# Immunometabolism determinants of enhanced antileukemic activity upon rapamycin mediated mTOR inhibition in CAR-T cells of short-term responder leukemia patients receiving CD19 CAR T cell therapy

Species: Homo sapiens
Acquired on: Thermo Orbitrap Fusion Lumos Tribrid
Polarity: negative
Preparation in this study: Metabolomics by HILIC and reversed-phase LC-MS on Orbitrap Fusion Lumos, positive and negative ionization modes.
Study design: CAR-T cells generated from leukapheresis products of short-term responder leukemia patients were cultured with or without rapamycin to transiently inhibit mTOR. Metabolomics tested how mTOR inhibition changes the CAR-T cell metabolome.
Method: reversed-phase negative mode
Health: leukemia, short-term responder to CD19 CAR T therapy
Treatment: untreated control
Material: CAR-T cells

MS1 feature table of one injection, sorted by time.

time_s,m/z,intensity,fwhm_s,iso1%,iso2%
628,227.8944,1.1e5,142,-,-
628,352.8536,1.5e5,118,-,-
629,209.0454,1.9e5,5,-,-
629,866.3528,1.7e5,6,77,-
629,247.1187,1.6e5,5,-,-
631,145.9308,5.3e5,187,-,-
631,131.0714,2.2e5,28,-,-
632,217.1081,2.6e5,6,9,-
632,229.8743,1.3e5,178,-,-
633,322.2025,7.2e4,4,-,-
634,236.9291,1.4e5,180,-,-
636,233.9308,2.0e5,175,-,-
636,420.8413,8.5e4,128,-,-
639,241.1081,1.8e5,92,-,-
639,261.0572,9.5e4,4,-,-
640,202.1084,1.0e5,8,-,-
642,209.9268,1.1e5,171,-,-
642,189.0769,1.8e5,9,-,-
642,273.0533,1.6e5,5,-,-
643,269.1161,1.1e5,4,-,-
643,296.9815,1.0e5,31,-,-
643,347.1349,7.5e4,7,-,-
644,271.1186,1.6e5,61,-,-
644,275.8795,8.4e4,115,-,-
646,185.0277,3.5e5,5,-,-
646,213.9638,1.1e5,5,-,-
648,219.1058,9.2e4,43,-,-
648,207.0856,2.2e5,4,-,-
649,273.0979,1.8e5,19,-,-
649,211.0975,2.0e5,8,-,-
650,245.1030,1.7e5,10,-,-
653,221.8425,1.1e5,166,-,-
653,204.0665,7.8e4,4,-,-
653,158.9786,2.7e5,237,-,-
654,216.1240,5.1e5,6,15,-
654,179.0350,1.5e5,10,-,-
655,172.0979,7.3e4,7,-,-
656,261.0356,1.6e5,7,-,-
656,329.1229,9.2e4,7,-,-
656,175.0796,8.0e4,42,-,-
656,229.1081,3.7e5,6,11,-
656,200.1292,1.9e5,5,-,-
656,239.0537,1.9e5,8,-,-
656,315.9888,1.4e5,7,-,-
656,149.0608,9.1e4,6,-,-
656,270.9912,7.5e4,7,-,-
657,333.1556,1.4e5,46,-,-
660,231.1238,2.7e5,5,-,-
660,157.0871,1.1e5,14,-,-
660,163.0401,9.5e4,8,-,-
660,193.0506,9.0e4,24,-,-
660,185.0278,8.4e4,5,-,-
662,199.0976,3.0e5,12,-,-
663,343.1013,1.3e5,5,-,-
663,275.1134,1.1e5,5,-,-
663,103.0401,9.7e4,5,-,-
663,336.1106,6.9e4,4,-,-
664,343.1398,5.4e5,9,19,-
664,255.1238,1.5e5,8,-,-
665,173.0819,5.1e5,6,9,-
665,375.8778,7.0e4,153,-,-
666,317.1607,1.6e5,52,-,-
666,327.1450,1.1e5,74,-,-
666,225.1133,8.9e4,39,-,-
666,301.1294,7.0e4,95,-,-
667,391.1974,1.3e5,119,-,-
667,390.2133,8.5e4,5,-,-
668,207.0079,1.1e5,66,-,-
668,347.1712,8.4e4,72,-,-
669,297.1344,4.4e5,5,17,-
669,317.1971,7.6e4,35,-,-
669,331.1399,7.0e4,86,-,-
669,333.1111,6.9e4,9,-,-
670,209.0795,6.3e5,4,11,-
670,125.0972,2.4e5,5,-,-
670,277.0668,1.1e5,4,-,-
670,332.0202,1.1e5,5,-,-
670,287.1499,8.6e4,44,-,-
670,445.2445,7.3e4,29,-,-
670,256.1554,1.3e5,6,-,-
670,285.1342,1.1e5,75,-,-
670,158.9875,7.9e4,81,-,-
671,309.9635,3.6e5,5,-,-
671,407.1925,1.0e5,37,-,-
671,317.1243,9.3e4,7,-,-
671,289.9058,7.6e4,4,-,-
671,144.0455,7.4e4,9,-,-
671,299.9346,1.7e5,5,-,-
671,359.1347,1.4e5,5,-,-
671,247.9631,1.2e5,6,-,-
671,149.0608,1.2e5,5,-,-
671,359.9458,9.0e4,5,-,-
671,301.9317,7.5e4,3,-,-
672,313.1294,1.3e5,7,-,-
673,242.9435,1.6e5,208,-,-
673,258.1710,8.9e4,4,-,-
673,129.9758,7.4e4,160,-,-
673,310.9311,7.2e4,171,-,-
674,255.0873,2.2e5,7,-,-
674,269.1029,1.2e5,8,-,-
674,169.0871,9.5e4,38,-,-
675,229.1082,3.6e5,6,-,-
675,207.0122,1.0e5,4,-,-
675,146.9612,9.7e4,180,-,-
675,233.1215,1.5e5,42,-,-
675,267.1235,7.8e4,29,-,-
675,153.0921,7.0e4,17,-,-
676,257.1030,1.7e5,21,-,-
676,197.0819,1.2e5,31,-,-
676,361.1504,1.0e5,37,-,-
676,195.1027,8.8e4,9,-,-
677,221.0819,7.7e4,5,-,-
678,384.9353,6.9e4,98,-,-
678,259.1186,2.6e5,14,-,-
679,180.9920,9.9e4,9,-,-
680,139.1128,1.2e5,5,-,-
680,249.0748,1.0e5,5,-,-
680,138.0197,3.6e5,19,-,-
680,183.1026,1.2e5,7,-,-
681,275.1499,1.3e5,6,-,-
681,375.1658,1.1e5,35,-,-
681,223.0284,3.0e5,5,-,-
681,241.0389,8.8e4,3,-,-
682,284.9804,7.2e4,39,-,-
683,243.1237,4.3e5,6,-,-
683,211.1339,7.4e4,10,-,-
684,189.0952,2.0e5,39,-,-
684,151.0764,1.9e5,6,-,-
684,205.0292,1.3e5,75,-,-
684,315.1450,1.1e5,116,-,-
684,118.9268,7.3e4,13,-,-
684,155.0126,7.7e4,53,-,-
684,233.1547,7.4e4,168,-,-
685,245.1394,2.9e5,6,-,-
685,212.9792,9.7e4,56,-,-
686,240.1605,3.8e5,5,-,-
686,375.0304,3.0e5,6,21,-
686,215.1287,1.9e5,10,-,-
686,191.0136,1.8e5,88,-,-
686,443.0176,1.1e5,9,-,-
686,379.1973,8.9e4,41,-,-
687,371.0592,2.7e5,7,-,-
687,421.0359,1.7e5,5,-,-
687,137.0244,1.4e5,15,-,-
687,219.0084,1.1e5,66,-,-
688,145.0870,2.0e5,7,-,-
688,220.1042,3.0e5,4,-,-
688,193.0870,1.4e5,6,-,-
688,186.9824,1.2e5,59,-,-
689,162.9989,2.5e5,64,-,-
689,258.1709,1.7e5,5,-,-
689,217.0423,2.5e5,5,-,-
690,269.1393,1.4e5,34,-,-
691,301.2021,2.5e5,14,-,-
691,449.2028,7.4e4,5,-,-
692,226.9949,6.9e5,71,-,-
692,188.9979,2.9e5,208,-,-
692,245.1214,9.4e4,44,-,-
692,295.1187,7.5e4,7,-,-
693,213.1132,2.1e5,7,-,-
693,273.1342,2.0e5,135,-,-
693,329.1606,1.3e5,139,-,-
693,147.0063,1.2e5,77,-,-
693,301.1658,8.8e4,73,-,-
693,118.9268,8.0e4,14,-,-
694,299.1500,1.5e5,98,-,-
694,155.0714,2.2e5,12,-,-
694,211.1339,9.8e4,14,-,-
694,193.0506,8.5e4,6,-,-
694,167.0714,7.1e4,15,-,-
695,355.0645,1.5e5,5,-,-
696,211.0000,6.3e5,34,-,-
696,206.9886,4.6e5,22,-,-
696,185.0819,1.9e5,27,-,-
696,231.1602,9.0e4,7,-,-
696,345.2283,8.5e4,5,-,-
697,223.0284,4.1e5,4,-,-
697,168.9894,3.3e5,58,-,-
697,241.0390,9.5e4,3,-,-
697,253.0304,8.2e4,66,-,-
697,281.1395,7.2e4,6,-,-
697,401.1817,6.9e4,56,-,-
697,223.0953,4.3e5,5,-,-
697,139.1129,1.0e5,5,-,-
697,183.1026,9.5e4,6,-,-
697,291.0829,7.4e4,2,-,-
698,171.1027,2.5e5,8,-,-
698,346.0358,7.6e4,2,-,-
698,442.9979,7.5e4,32,-,-
698,273.1706,7.5e4,5,-,-
699,196.9844,2.0e5,45,-,-
699,163.8975,7.8e4,112,-,-
700,191.1078,2.9e5,5,-,-
700,173.0031,2.3e5,62,-,-
700,253.1081,1.2e5,7,-,-
700,217.1080,7.1e4,8,-,-
700,365.2178,6.9e4,4,-,-
700,389.1816,1.2e5,59,-,-
700,437.2393,7.4e4,42,-,-
701,273.0963,3.4e5,5,-,-
701,135.0063,1.4e5,46,-,-
701,199.0000,1.4e5,35,-,-
703,219.0449,7.1e4,20,-,-
703,399.9949,7.1e4,3,-,-
703,213.0157,1.3e5,63,-,-
703,183.0072,8.6e4,52,-,-
704,257.0043,4.4e5,149,-,-
704,350.0127,2.4e5,5,-,-
704,159.1027,1.6e5,6,-,-
704,289.1657,1.6e5,6,-,-
704,345.1554,1.5e5,90,-,-
704,339.9838,9.7e4,4,-,-
704,192.9920,7.0e4,22,-,-
704,329.9551,7.0e4,3,-,-
704,193.0094,2.6e5,33,-,-
704,313.1657,1.9e5,132,-,-
704,187.0188,1.6e5,57,-,-
704,374.9903,7.1e4,28,-,-
704,445.2445,7.1e4,20,-,-
704,146.9660,6.9e4,11,-,-
705,378.9182,6.9e4,116,-,-
706,143.0714,1.5e5,160,-,-
706,367.1750,8.7e4,22,-,-
707,236.0962,1.9e5,19,-,-
707,248.9605,1.8e5,232,-,-
707,245.1758,8.3e4,8,-,-
707,239.1289,7.2e4,8,-,-
708,257.1394,4.7e5,5,15,-
708,256.1554,8.8e4,6,-,-
708,499.0233,7.1e4,16,-,-
708,203.1108,2.3e5,43,-,-
709,259.1549,2.9e5,7,-,-
709,296.1480,1.8e5,4,-,-
709,187.1340,7.7e4,9,-,-
709,254.1761,4.6e5,5,16,-
709,239.0924,2.4e5,13,-,-
709,279.1235,2.3e5,5,-,-
709,221.0818,8.9e4,4,-,-
709,211.1339,7.3e4,2,-,-
710,403.1974,1.6e5,18,-,-
710,295.1187,8.9e4,6,-,-
710,469.0133,8.1e4,5,-,-
711,501.0198,7.4e4,6,-,-
712,221.0040,2.9e5,121,-,-
712,159.0072,1.5e5,118,-,-
712,272.1866,1.0e5,5,-,-
712,259.1369,8.9e4,38,-,-
712,415.2339,7.8e4,18,-,-
712,223.0199,3.4e5,86,-,-
712,247.1370,1.7e5,45,-,-
712,341.1605,1.6e5,8,-,-
712,313.0314,1.5e5,109,-,-
712,260.0044,1.0e5,43,-,-
712,283.1184,9.5e4,67,-,-
713,271.0200,2.7e5,153,-,-
713,316.9480,1.2e5,209,-,-
713,246.9833,7.5e4,33,-,-
714,261.1526,2.3e5,43,-,-
714,383.0350,7.7e4,27,-,-
715,253.1080,7.5e4,9,-,-
715,223.1340,8.0e4,4,-,-
716,311.1501,1.9e5,9,-,-
716,238.0847,1.7e5,4,-,-
716,363.1429,8.3e4,2,-,-
716,195.0448,7.7e4,10,-,-
716,265.1080,7.3e4,5,-,-
716,163.0016,7.1e4,17,-,-
717,295.1551,3.6e5,5,-,-
717,200.9980,2.5e5,87,-,-
717,129.9364,1.4e5,154,-,-
717,219.0449,8.1e4,7,-,-
717,243.0065,3.5e5,56,-,-
717,434.9908,7.6e4,20,-,-
718,267.1236,6.8e4,6,-,-
718,142.9926,2.1e5,123,-,-
718,167.0714,1.4e5,7,-,-
718,203.0135,1.4e5,83,-,-
718,309.1712,9.4e4,3,-,-
718,195.1026,8.0e4,3,-,-
719,211.0975,3.0e5,8,-,-
719,283.1549,1.5e5,57,-,-
719,341.1969,1.8e5,97,-,-
719,245.1758,7.1e4,5,-,-
720,359.2076,8.2e4,5,-,-
720,187.1340,7.5e4,7,-,-
720,253.0301,6.9e4,3,-,-
720,180.9895,7.5e5,47,-,-
720,237.0355,2.0e5,37,-,-
720,158.9875,7.0e4,4,-,-
721,231.0064,5.3e5,20,-,-
721,208.9843,4.5e5,21,-,-
721,173.1183,1.0e5,3,-,-
721,430.9973,8.1e4,7,-,-
721,245.0231,1.1e5,55,-,-
721,287.1500,9.5e4,13,-,-
721,104.9958,7.2e4,72,-,-
723,297.1708,4.8e5,22,17,-
723,167.1078,1.4e5,7,-,-
723,197.1183,1.3e5,4,-,-
723,355.1761,1.1e5,57,-,-
723,449.2394,1.0e5,68,-,-
723,248.0041,8.6e4,16,-,-
723,483.0295,8.4e4,10,-,-
723,204.9895,8.1e4,5,-,-
723,243.0258,7.5e4,5,-,-
723,237.1110,4.3e5,4,-,-
723,270.1710,1.8e5,5,-,-
723,531.0296,9.7e4,10,-,-
723,415.1976,7.3e4,6,-,-
724,151.0012,1.0e5,42,-,-
724,375.2024,9.0e4,70,-,-
724,167.0126,8.7e4,49,-,-
724,339.1447,8.4e4,3,-,-
724,523.0234,7.8e4,5,-,-
724,176.9979,5.5e5,21,-,-
724,383.0351,7.6e4,5,-,-
725,216.9928,2.0e5,38,-,-
725,265.0303,1.1e5,68,-,-
725,453.0005,8.5e4,32,-,-
725,369.1914,7.2e4,9,-,-
725,152.9969,4.2e5,50,-,-
725,253.1081,1.3e5,5,-,-
725,303.1814,1.2e5,3,-,-
725,236.9793,8.5e4,8,-,-
726,533.0065,8.1e4,5,-,-
727,159.1027,2.9e5,6,-,-
727,255.0261,4.3e5,73,-,-
727,127.0011,9.7e4,94,-,-
727,437.0254,7.9e4,9,-,-
728,417.2133,2.0e5,10,-,-
728,235.0199,1.7e5,66,-,-
728,371.2074,8.1e4,10,-,-
728,325.1657,7.7e4,25,-,-
728,553.0334,7.2e4,5,-,-
728,489.2704,7.1e4,24,-,-
728,283.0200,3.1e5,123,-,-
728,257.1758,2.6e5,11,-,-
728,323.1502,2.0e5,6,-,-
729,345.2285,1.4e5,6,-,-
729,318.9834,1.2e5,17,-,-
729,152.0353,9.8e4,6,-,-
729,519.0284,9.4e4,6,-,-
729,357.0615,2.8e5,4,-,-
729,185.1183,1.7e5,8,-,-
729,173.9262,1.6e5,168,-,-
729,359.1711,9.3e4,81,-,-
729,183.0072,8.4e4,10,-,-
729,533.0263,8.3e4,5,-,-
729,231.0251,8.1e4,2,-,-
730,271.1550,3.4e5,5,-,-
730,151.0401,2.1e5,6,-,-
730,364.9869,8.9e4,6,-,-
731,273.1706,2.4e5,5,-,-
731,247.0197,2.1e5,87,-,-
731,223.0975,1.7e5,5,-,-
731,321.1345,1.6e5,5,-,-
731,401.0878,1.4e5,3,-,-
731,383.0349,1.0e5,3,-,-
731,362.9912,9.1e4,31,-,-
731,429.2132,8.5e4,19,-,-
731,164.9969,3.3e5,69,-,-
731,128.9967,2.2e5,121,-,-
731,217.1265,2.1e5,43,-,-
731,224.9793,1.8e5,13,-,-
731,210.9825,1.4e5,41,-,-
731,285.1342,7.9e4,5,-,-
731,371.1709,7.8e4,69,-,-
732,250.9948,6.4e5,75,-,-
732,244.9854,5.7e5,52,-,-
732,205.0093,5.5e5,67,-,-
732,264.1580,1.8e5,4,-,-
732,315.1814,1.5e5,86,-,-
732,357.1918,1.5e5,89,-,-
732,387.2024,1.1e5,66,-,-
732,373.0323,1.1e5,44,-,-
732,490.9965,9.0e4,13,-,-
732,435.1870,8.9e4,3,-,-
732,289.0300,8.7e4,4,-,-
732,343.1762,8.7e4,58,-,-
732,519.0100,8.2e4,7,-,-
732,310.1638,4.2e5,4,-,-
732,345.0376,1.7e5,71,-,-
732,225.0158,1.6e5,46,-,-
732,285.0365,1.0e5,57,-,-
732,407.1923,8.4e4,10,-,-
732,475.0227,8.3e4,4,-,-
733,269.0417,1.8e5,49,-,-
733,331.1763,1.3e5,94,-,-
733,239.1290,1.2e5,12,-,-
733,563.0360,8.9e4,13,-,-
733,306.9833,7.6e4,5,-,-
734,329.2334,1.9e5,23,-,-
734,339.1448,1.1e5,7,-,-
734,459.0297,9.0e4,6,-,-
734,138.0197,8.5e4,8,-,-
734,371.2072,8.5e4,5,-,-
734,393.0386,7.6e4,14,-,-
734,132.9909,1.6e5,107,-,-
734,293.1392,1.1e5,7,-,-
734,445.2445,7.2e4,9,-,-
